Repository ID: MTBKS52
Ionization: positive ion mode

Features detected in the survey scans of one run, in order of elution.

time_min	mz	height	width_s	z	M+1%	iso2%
9.72	277.212	4.1e0	3	-	-	-
9.72	139.992	3.3e1	5	-	-	-
9.72	115.964	2.1e1	6	-	-	-
9.72	140.994	9.1e0	4	-	-	-
9.73	204.976	4.1e0	2	-	-	-
9.74	171.992	1.2e1	7	-	-	-
9.74	199.991	7.3e0	5	-	-	-
9.74	109.022	3.0e0	3	-	-	-
9.75	184.982	2.7e1	5	-	-	-
9.75	112.516	1.3e1	9	-	-	-
9.77	183.981	4.1e0	7	-	-	-
9.77	138.972	3.0e0	5	-	-	-
9.78	144.986	5.1e0	4	-	-	-
9.78	306.891	4.1e0	9	-	-	-
9.78	147.939	3.9e0	5	-	-	-
9.78	408.175	3.0e0	5	-	-	-
9.78	114.017	4.1e0	4	-	-	-
9.78	185.986	4.1e0	6	-	-	-
9.79	114.968	8.1e0	5	-	-	-
9.79	143.039	4.1e0	7	-	-	-
9.80	169.975	1.6e1	7	-	-	-
9.81	158.004	1.7e1	4	-	-	-
9.81	144.980	9.1e0	4	-	-	-
9.82	111.983	2.8e1	6	-	-	-
9.82	101.505	6.1e0	6	-	-	-
9.83	139.991	2.2e1	4	-	-	-
9.83	165.991	1.1e1	6	-	-	-
9.83	130.013	7.2e0	5	-	-	-
9.84	101.011	9.1e0	4	-	-	-
9.85	117.963	1.1e1	5	-	-	-
9.86	140.997	1.2e1	5	-	-	-
9.86	117.932	7.1e0	5	-	-	-
9.86	201.007	5.1e0	4	-	-	-
9.86	112.087	4.1e0	4	-	-	-
9.87	145.954	1.7e1	4	-	-	-
9.88	111.521	2.7e1	8	-	-	-
9.88	110.520	5.1e0	5	-	-	-
9.89	184.985	2.6e1	9	-	-	-
9.89	127.966	3.0e0	4	-	-	-
9.89	142.962	7.1e0	4	-	-	-
